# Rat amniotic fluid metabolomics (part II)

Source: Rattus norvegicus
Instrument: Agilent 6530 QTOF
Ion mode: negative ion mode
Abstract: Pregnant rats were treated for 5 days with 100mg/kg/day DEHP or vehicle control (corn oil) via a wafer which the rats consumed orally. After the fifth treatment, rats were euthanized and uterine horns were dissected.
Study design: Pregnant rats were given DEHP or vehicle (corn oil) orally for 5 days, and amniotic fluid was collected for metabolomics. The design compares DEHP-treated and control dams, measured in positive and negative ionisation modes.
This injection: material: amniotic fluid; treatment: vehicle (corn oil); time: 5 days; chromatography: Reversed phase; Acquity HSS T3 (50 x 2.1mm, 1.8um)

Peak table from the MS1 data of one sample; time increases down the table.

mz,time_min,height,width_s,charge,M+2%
217.029,3.65,1.1e3,6,-,-
157.011,3.67,2.2e3,13,-,-
458.179,3.67,1.3e3,5,-,-
249.037,3.69,1.6e3,7,-,-
175.958,3.70,9.8e2,32,-,-
207.049,3.71,1.0e3,10,-,-
310.931,3.76,1.7e3,39,-,-
209.066,3.77,9.8e2,57,-,-
116.071,3.78,1.0e3,58,-,-
239.009,3.79,1.3e3,5,-,-
249.038,3.80,2.7e3,5,1,-
422.114,3.84,1.4e3,4,-,-
316.007,3.85,1.5e3,5,-,-
473.194,3.86,3.4e3,3,1,41
308.135,3.86,2.1e3,5,1,-
332.097,3.86,1.6e3,4,-,-
318.001,3.86,1.5e3,5,-,-
286.091,3.86,1.4e3,4,-,-
437.215,3.86,1.1e3,4,-,-
256.954,3.86,9.2e2,5,-,-
232.916,3.90,1.6e3,19,-,-
302.134,3.91,9.1e2,11,-,-
102.957,3.93,2.4e3,38,-,-
322.140,3.94,1.1e3,15,-,-
235.926,3.95,1.1e3,47,-,-
146.982,3.98,1.5e3,23,-,-
300.903,4.00,1.0e3,17,-,-
137.024,4.02,1.4e3,12,-,-
308.081,4.04,1.3e3,6,-,-
196.061,4.05,2.7e3,4,-,-
190.054,4.05,1.8e3,13,-,-
191.020,4.08,1.6e3,62,-,-
304.913,4.08,1.3e3,40,-,-
130.963,4.10,1.4e3,52,-,-
232.916,4.13,1.5e3,18,-,-
207.931,4.15,1.5e3,43,-,-
190.928,4.15,1.6e3,36,-,-
227.104,4.16,1.3e3,5,-,-
152.979,4.20,9.8e2,9,-,-
222.077,4.21,3.2e3,6,-,-
158.082,4.21,2.0e3,12,-,-
215.033,4.22,1.7e3,22,1,-
254.081,4.27,1.5e3,4,-,-
203.082,4.28,2.0e3,7,-,-
215.036,4.28,1.2e3,3,-,-
162.839,4.28,9.1e2,12,-,-
241.069,4.29,2.9e3,8,-,-
198.047,4.29,1.9e3,9,-,-
333.020,4.29,9.8e2,5,-,-
349.091,4.30,1.4e3,8,-,-
265.030,4.30,3.5e3,8,-,-
85.066,4.30,1.2e3,5,-,-
316.971,4.30,1.1e3,2,-,-
394.989,4.31,9.7e2,9,-,-
255.001,4.32,9.6e2,11,-,-
189.011,4.33,3.0e3,9,1,-
327.001,4.33,2.6e3,8,-,-
333.023,4.33,1.1e3,4,-,-
145.043,4.36,2.9e3,5,-,-
248.972,4.36,1.3e3,4,-,-
190.928,4.43,1.1e3,17,-,-
426.145,4.45,1.5e3,4,1,-
343.087,4.46,1.9e3,4,1,-
310.931,4.51,1.9e3,24,-,-
235.926,4.52,9.9e2,17,-,-
248.962,4.53,1.5e3,8,-,-
304.914,4.55,1.4e3,17,-,-
281.111,4.56,4.4e3,13,1,-
128.036,4.56,1.2e3,6,-,-
349.099,4.56,1.1e3,12,-,-
956.978,4.56,9.3e2,9,-,-
203.002,4.57,3.2e3,6,-,-
343.082,4.57,1.1e3,5,-,-
146.983,4.60,1.1e3,15,-,-
957.969,4.60,1.2e3,10,-,-
982.993,4.63,1.4e3,4,-,-
182.046,4.63,9.2e2,4,-,-
215.033,4.64,1.5e3,22,-,-
138.056,4.64,1.1e3,9,-,-
189.011,4.69,3.8e3,13,1,-
248.988,4.69,2.1e3,4,-,-
225.047,4.69,1.4e3,6,-,-
349.088,4.70,3.1e3,6,1,-
433.146,4.70,2.2e3,4,1,-
339.060,4.70,1.6e3,5,-,-
427.130,4.70,1.5e3,4,1,-
162.839,4.70,1.3e3,7,-,-
85.067,4.70,1.2e3,7,-,-
417.076,4.70,1.1e3,5,-,-
401.026,4.70,1.0e3,6,-,-
282.104,4.70,5.0e3,5,1,-
343.070,4.70,4.3e3,6,1,-
411.059,4.70,2.2e3,7,-,-
160.842,4.70,1.8e3,6,-,-
394.989,4.70,1.3e3,13,-,-
255.001,4.70,1.3e3,11,-,-
254.928,4.70,1.1e3,4,-,-
495.116,4.70,1.1e3,5,-,-
327.001,4.71,3.2e3,13,-,-
316.971,4.71,1.2e3,13,-,-
309.119,4.71,9.5e2,8,-,-
265.030,4.72,4.5e3,11,1,-
214.032,4.72,1.0e3,11,-,-
333.025,4.73,1.5e3,11,-,-
330.096,4.73,1.3e3,7,-,-
241.069,4.74,2.8e3,12,-,-
225.050,4.75,1.2e3,3,-,-
199.040,4.75,1.0e3,13,-,-
309.114,4.75,9.9e2,5,-,-
130.963,4.77,1.3e3,37,-,-
179.054,4.78,1.8e3,9,-,-
982.993,4.79,3.2e3,2,-,-
246.038,4.80,1.4e3,6,-,-
188.034,4.88,3.5e3,9,-,-
248.968,4.89,1.3e3,3,-,-
130.085,4.91,2.1e3,14,-,-
121.030,4.91,1.0e3,4,-,-
300.107,4.94,1.2e3,8,-,-
207.931,4.95,1.2e3,61,-,-
157.012,4.98,1.6e3,35,-,-
215.033,5.00,1.4e3,31,-,-
190.927,5.00,1.2e3,84,-,-
315.096,5.03,3.4e3,11,1,-
230.103,5.05,4.0e3,5,1,-
197.032,5.08,1.2e3,4,-,-
304.914,5.09,1.4e3,27,-,-
130.962,5.09,1.2e3,9,-,-
170.944,5.10,9.6e2,20,-,-
235.926,5.11,1.0e3,20,-,-
197.028,5.14,1.2e3,4,-,-
238.931,5.14,9.4e2,13,-,-
207.051,5.15,1.1e3,94,-,-
130.965,5.18,9.8e2,5,-,-
263.105,5.20,1.7e3,8,-,-
261.103,5.22,3.7e3,5,1,-
259.110,5.23,1.1e3,5,-,-
178.975,5.24,1.6e3,131,-,-
324.955,5.26,9.4e2,9,-,-
196.997,5.27,3.6e3,7,-,-
249.051,5.28,2.5e3,10,-,-
273.012,5.29,2.5e3,8,1,-
359.035,5.29,1.6e3,6,-,-
202.072,5.29,1.0e3,21,-,-
222.014,5.30,1.4e3,8,-,-
334.983,5.30,2.6e3,9,-,-
256.965,5.30,1.9e3,8,-,-
163.038,5.30,1.1e3,8,-,-
207.048,5.30,1.0e3,6,-,-
402.970,5.30,1.0e3,5,-,-
271.049,5.30,1.0e3,3,-,-
207.051,5.35,1.2e3,3,-,-
230.956,5.36,9.5e2,54,-,-
188.011,5.40,1.2e3,6,-,-
248.113,5.40,1.1e3,7,-,-
207.050,5.40,9.9e2,10,-,-
242.012,5.42,1.3e3,6,-,-
469.167,5.42,9.5e2,4,-,-
197.023,5.43,1.2e3,20,-,-
194.998,5.45,9.3e2,3,-,-
199.057,5.48,1.3e3,7,-,-
131.071,5.49,5.0e3,8,1,-
270.939,5.50,1.3e3,7,-,-
280.967,5.51,1.6e3,6,-,-
238.932,5.51,9.1e2,18,-,-
448.949,5.52,1.3e3,7,-,-
136.863,5.54,9.3e2,138,-,-
215.032,5.55,1.2e3,35,-,-
178.977,5.60,1.5e3,7,-,-
192.066,5.61,4.5e3,7,1,-
151.040,5.62,1.8e3,6,-,-
479.114,5.64,1.8e3,6,1,-
371.124,5.65,9.2e2,3,-,-
213.985,5.70,9.4e2,7,-,-
159.065,5.70,1.0e3,5,-,-
179.052,5.72,9.1e2,13,-,-
332.125,5.76,2.1e3,11,-,-
188.092,5.78,3.0e3,10,-,-
197.025,5.79,1.2e3,4,-,-
213.983,5.83,9.8e2,14,-,-
238.931,5.85,9.6e2,14,-,-
175.959,5.86,1.1e3,10,-,-
372.899,5.88,9.7e2,25,-,-
336.072,5.90,1.2e3,9,-,-
305.079,5.91,9.5e2,6,-,-
146.982,5.93,1.4e3,24,-,-
130.963,5.94,1.3e3,91,-,-
197.024,5.97,1.3e3,15,-,-
300.902,5.99,9.8e2,46,-,-
378.918,6.00,1.0e3,31,-,-
161.046,6.08,1.3e3,52,-,-
191.020,6.10,1.4e3,87,-,-
199.056,6.13,2.0e3,8,-,-
215.031,6.16,1.0e3,6,-,-
253.023,6.20,1.0e3,4,-,-
311.068,6.27,1.8e3,7,-,-
279.058,6.28,1.9e3,6,-,-
215.033,6.28,1.2e3,51,-,-
207.051,6.31,9.5e2,17,-,-
158.082,6.32,2.3e3,8,-,-
199.056,6.32,1.9e3,11,-,-
